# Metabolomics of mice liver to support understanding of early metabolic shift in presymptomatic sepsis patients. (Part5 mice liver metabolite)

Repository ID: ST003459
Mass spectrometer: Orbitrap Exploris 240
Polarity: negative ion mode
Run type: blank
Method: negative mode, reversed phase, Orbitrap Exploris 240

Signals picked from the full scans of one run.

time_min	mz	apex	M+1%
9.53	250.884	4.3e4	-
9.53	446.833	3.0e4	-
9.53	464.879	2.4e4	-
9.55	738.767	4.7e4	-
9.55	216.870	3.7e4	-
9.55	579.811	3.3e4	-
9.55	557.813	3.1e4	-
9.55	89.005	2.6e4	-
9.55	464.164	2.6e4	-
9.56	191.932	5.8e4	-
9.56	199.887	4.9e4	-
9.56	330.827	2.7e4	-
9.56	602.766	2.7e4	-
9.56	234.932	2.6e4	-
9.58	661.384	7.7e4	-
9.58	274.960	4.1e4	-
9.58	616.768	3.5e4	-
9.58	327.906	3.2e4	-
9.58	152.978	3.0e4	-
9.58	417.849	2.7e4	-
9.58	493.819	2.6e4	-
9.59	159.008	3.2e4	-
9.59	173.876	2.8e4	-
9.59	170.833	2.3e4	-
9.60	219.951	1.1e5	-
9.60	384.874	5.2e4	-
9.60	594.838	3.8e4	-
9.60	507.876	3.7e4	-
9.60	372.900	3.4e4	-
9.60	202.929	3.1e4	-
9.60	214.880	2.8e4	-
9.60	251.915	2.8e4	-
9.61	223.901	9.9e4	-
9.61	705.410	7.2e4	-
9.61	187.842	3.0e4	-
9.61	538.826	2.8e4	-
9.61	275.879	2.7e4	-
9.61	320.834	2.6e4	-
9.62	588.821	3.4e4	-
9.62	466.796	3.3e4	-
9.62	123.911	2.8e4	-
9.63	556.817	4.0e4	-
9.63	179.903	3.2e4	-
9.63	464.164	3.0e4	-
9.63	235.827	2.6e4	-
9.64	388.890	3.0e4	-
9.65	462.878	8.6e4	-
9.65	222.901	5.9e4	-
9.65	598.854	5.0e4	-
9.65	669.750	4.3e4	-
9.65	348.839	3.7e4	-
9.65	156.895	3.6e4	-
9.65	246.908	3.4e4	-
9.65	131.944	2.9e4	-
9.65	756.741	2.7e4	-
9.65	450.841	2.6e4	-
9.66	309.857	4.5e4	-
9.66	223.951	4.1e4	-
9.66	538.801	4.1e4	-
9.66	519.778	3.8e4	-
9.66	624.707	3.8e4	-
9.66	308.864	3.6e4	-
9.66	790.696	3.4e4	-
9.66	404.954	2.4e4	-
9.67	102.934	7.5e4	-
9.67	464.803	3.9e4	-
9.67	744.784	3.2e4	-
9.67	630.765	2.8e4	-
9.67	195.904	2.7e4	-
9.68	223.901	1.1e5	-
9.68	676.797	6.8e4	-
9.68	518.831	3.5e4	-
9.68	147.935	3.3e4	-
9.68	89.941	3.1e4	-
9.70	184.890	3.9e4	-
9.70	84.991	3.2e4	-
9.70	105.017	2.5e4	-
9.71	539.825	2.9e4	-
9.72	553.876	2.7e4	-
9.73	101.981	3.9e4	-
9.73	778.711	3.3e4	-
9.73	134.988	3.3e4	-
9.73	248.922	3.2e4	-
9.73	261.881	2.8e4	-
9.73	174.961	2.6e4	-
9.74	266.896	3.7e4	-
9.74	204.897	3.5e4	-
9.74	477.778	3.4e4	-
9.74	365.884	3.0e4	-
9.74	522.776	2.9e4	-
9.75	309.174	3.8e4	-
9.75	591.764	3.0e4	-
9.75	320.834	2.8e4	-
9.75	181.907	2.7e4	-
9.76	157.863	3.9e4	-
9.76	221.842	3.2e4	-
9.77	238.858	4.0e4	-
9.77	766.695	3.2e4	-
9.77	215.862	2.7e4	-
9.77	253.965	2.3e4	-
9.78	530.868	5.8e4	-
9.78	398.887	3.3e4	-
9.79	541.824	3.9e4	-
9.79	602.765	3.2e4	-
9.80	219.951	9.4e4	-
9.80	102.934	8.2e4	-
9.80	617.768	3.3e4	-
9.80	130.984	3.1e4	-
9.80	100.936	2.9e4	-
9.80	336.846	2.7e4	-
9.80	218.868	2.4e4	-
9.82	318.798	4.4e4	-
9.82	654.806	3.7e4	-
9.82	330.827	2.9e4	-
9.82	402.851	2.5e4	-
9.83	517.779	3.6e4	-
9.83	75.009	3.5e4	-
9.83	482.811	2.4e4	-
9.84	223.901	1.2e5	-
9.84	355.850	3.3e4	-
9.84	186.114	3.3e4	-
9.84	203.074	3.2e4	-
9.84	756.740	3.0e4	-
9.84	166.994	2.9e4	-
9.84	119.033	2.8e4	-
9.85	237.873	5.9e4	-
9.85	187.889	3.2e4	-
9.85	142.929	3.1e4	-
9.86	458.862	5.5e4	-
9.86	463.890	3.9e4	-
9.86	394.818	3.3e4	-
9.86	343.893	2.9e4	-
9.87	162.933	3.5e4	-
9.87	201.867	3.2e4	-
9.87	365.884	3.2e4	-
9.87	178.904	3.0e4	-
9.87	464.879	2.9e4	-
9.87	594.837	2.7e4	-
9.88	102.933	9.2e4	-
9.88	233.890	4.2e4	-
9.88	418.846	4.0e4	-
9.88	276.896	3.3e4	-
9.89	212.921	5.3e4	-
9.89	320.834	3.3e4	-
9.89	319.889	2.9e4	-
9.89	372.900	2.4e4	-
9.90	209.919	4.2e4	-
9.90	297.925	4.0e4	-
9.90	330.899	3.3e4	-
9.91	553.876	2.6e4	-
9.91	388.889	2.4e4	-
9.93	171.947	5.0e4	-
9.93	292.883	4.8e4	-
9.93	285.853	4.6e4	-
9.93	406.862	4.2e4	-
9.93	312.836	4.0e4	-
9.93	342.854	3.8e4	-
9.93	114.949	3.1e4	-
9.93	228.897	2.4e4	-
9.94	390.872	3.9e4	-
9.94	538.801	3.5e4	-
9.94	187.873	3.4e4	-
9.94	165.894	3.4e4	-
9.94	451.808	3.2e4	-
9.95	186.853	3.1e4	-
9.95	146.942	2.8e4	-
9.95	234.932	2.6e4	-
9.96	220.945	3.2e4	-
9.96	306.908	2.9e4	-
9.96	539.825	2.8e4	-
9.96	398.887	2.4e4	-
9.97	102.933	7.0e4	-
9.97	524.775	5.2e4	-
9.97	748.723	4.3e4	-
9.97	367.877	3.9e4	-
9.97	357.922	3.8e4	-
9.97	327.906	3.2e4	-
9.97	158.893	2.6e4	-
9.98	462.878	7.7e4	-
9.98	198.932	4.7e4	-
9.98	238.858	4.3e4	-
9.98	305.870	3.9e4	-
9.98	290.890	3.7e4	-
9.98	417.849	3.2e4	-
9.99	507.835	4.3e4	-
9.99	426.103	3.3e4	-
9.99	204.897	3.2e4	-
9.99	530.791	3.1e4	-
9.99	190.923	3.1e4	-
9.99	393.172	3.0e4	-
9.99	333.864	2.6e4	-
9.99	166.994	2.6e4	-
10.00	673.741	4.0e4	-
10.00	159.887	3.8e4	-
10.00	187.889	3.8e4	-
10.00	306.859	3.4e4	-
10.01	202.929	4.0e4	-
10.01	141.936	3.9e4	-
10.01	244.884	3.7e4	-
10.01	218.952	3.5e4	-
